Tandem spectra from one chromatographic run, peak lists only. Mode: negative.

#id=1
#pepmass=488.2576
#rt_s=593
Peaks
• 126.9041 → 100

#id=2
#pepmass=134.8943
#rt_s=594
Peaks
• 134.8951 → 100
• 100.9260 → 38

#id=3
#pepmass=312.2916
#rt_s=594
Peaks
• 126.9064 → 100
• 126.9009 → 92

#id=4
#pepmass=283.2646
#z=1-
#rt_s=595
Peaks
• 283.2645 → 100
• 265.2540 → 1

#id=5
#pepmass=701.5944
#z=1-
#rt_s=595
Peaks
• 641.5733 → 100
• 642.5749 → 43
• 312.2912 → 32
• 126.9052 → 17
• 643.5773 → 10
• 313.2956 → 6
• 476.2772 → 4
• 496.2842 → 4
• 456.2703 → 3
• 516.2877 → 3

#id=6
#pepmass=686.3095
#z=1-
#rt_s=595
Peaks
• 126.9052 → 100
• 641.5742 → 71
• 312.2909 → 26
• 642.5798 → 12
• 221.1500 → 4
• 496.2879 → 4
• 516.2800 → 4
• 534.3568 → 4

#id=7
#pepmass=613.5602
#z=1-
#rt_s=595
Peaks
• 283.2647 → 100
• 284.2680 → 18

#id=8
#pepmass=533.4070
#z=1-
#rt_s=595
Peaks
• 473.3857 → 100
• 474.3893 → 43
• 475.3856 → 9
• 126.9033 → 6
• 457.3589 → 2

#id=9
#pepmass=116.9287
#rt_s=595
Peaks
• 116.9278 → 100

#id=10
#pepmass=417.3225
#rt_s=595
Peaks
• 365.1656 → 100

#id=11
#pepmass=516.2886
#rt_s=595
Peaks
• 473.3901 → 100

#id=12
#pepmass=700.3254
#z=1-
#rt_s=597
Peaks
• 641.5745 → 100
• 312.2916 → 39
• 642.5781 → 24
• 126.9057 → 21
• 313.2952 → 8
• 476.2756 → 8
• 516.2898 → 5
• 496.2848 → 5
• 497.2863 → 3
• 456.2694 → 3

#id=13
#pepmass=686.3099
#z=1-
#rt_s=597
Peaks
• 126.9053 → 100
• 641.5724 → 91
• 312.2945 → 37
• 642.5779 → 27
• 476.2786 → 9
• 130.9473 → 9
• 391.0143 → 8
• 329.2866 → 7
• 330.2938 → 7
• 496.2798 → 7
• 642.5546 → 5
• 283.2621 → 5

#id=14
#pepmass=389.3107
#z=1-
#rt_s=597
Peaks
• 329.2897 → 100

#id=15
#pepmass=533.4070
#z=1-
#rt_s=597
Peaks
• 473.3860 → 100
• 474.3889 → 45
• 475.3871 → 9
• 126.9049 → 5
• 219.0874 → 2

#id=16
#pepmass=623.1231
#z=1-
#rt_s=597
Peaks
• 126.9050 → 100

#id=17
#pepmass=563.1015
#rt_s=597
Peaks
• 126.9061 → 100
• 501.4084 → 84
• 502.4231 → 42
• 365.1663 → 35
• 503.4224 → 32

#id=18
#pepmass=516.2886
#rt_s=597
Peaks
• 126.9056 → 100
• 473.3820 → 31

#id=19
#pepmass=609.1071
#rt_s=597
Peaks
• 255.2337 → 100
• 533.3502 → 90
• 126.9055 → 70
• 255.1590 → 28
• 532.3759 → 28
• 561.3818 → 27
• 607.4180 → 25
• 281.1377 → 21
• 355.1787 → 20

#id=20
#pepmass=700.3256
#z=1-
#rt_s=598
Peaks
• 641.5740 → 100
• 312.2918 → 51
• 642.5764 → 35
• 126.9053 → 17
• 313.2945 → 9
• 516.2892 → 8
• 496.2817 → 8
• 476.2766 → 4
• 540.2778 → 3
• 456.2715 → 3
• 643.5790 → 3
• 477.2704 → 2

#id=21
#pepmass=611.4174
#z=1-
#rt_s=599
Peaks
• 283.2646 → 100
• 611.4186 → 44
• 533.3557 → 30
• 255.1615 → 20
• 255.2330 → 14
• 534.3511 → 12
• 535.3527 → 7
• 299.1427 → 6
• 532.3785 → 5
• 281.2493 → 5
• 284.2697 → 5
• 112.0158 → 4
• 256.2379 → 4
• 255.1880 → 4
• 281.1402 → 4
• 257.2420 → 3
• 579.3911 → 3
• 217.1624 → 3

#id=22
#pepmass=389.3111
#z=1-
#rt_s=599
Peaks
• 330.2960 → 100
• 329.2897 → 88

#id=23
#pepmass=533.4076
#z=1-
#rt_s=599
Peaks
• 473.3855 → 100
• 474.3879 → 36
• 475.3851 → 8
• 126.9060 → 4
• 473.4157 → 2

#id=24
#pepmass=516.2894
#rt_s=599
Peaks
• 126.9045 → 100
• 188.0117 → 18
• 463.2709 → 18

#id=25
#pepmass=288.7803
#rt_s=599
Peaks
• 126.9052 → 100
• 165.8485 → 49

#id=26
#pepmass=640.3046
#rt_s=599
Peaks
• 126.9051 → 100
• 161.0994 → 3

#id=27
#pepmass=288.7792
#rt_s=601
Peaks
• 126.9052 → 100

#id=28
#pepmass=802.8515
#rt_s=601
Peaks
• 126.9053 → 100
• 288.7785 → 3

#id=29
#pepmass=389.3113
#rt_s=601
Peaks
• 329.2907 → 100
• 329.2796 → 29

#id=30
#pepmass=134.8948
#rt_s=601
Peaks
• 134.8955 → 100

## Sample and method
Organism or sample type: Asparagopsis taxiformis
Instrument: Bruker timsTOF
Run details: material: gametophyte thalli; sampling year: 2022; time: Fall; temp: 26; sample source: sample
Study: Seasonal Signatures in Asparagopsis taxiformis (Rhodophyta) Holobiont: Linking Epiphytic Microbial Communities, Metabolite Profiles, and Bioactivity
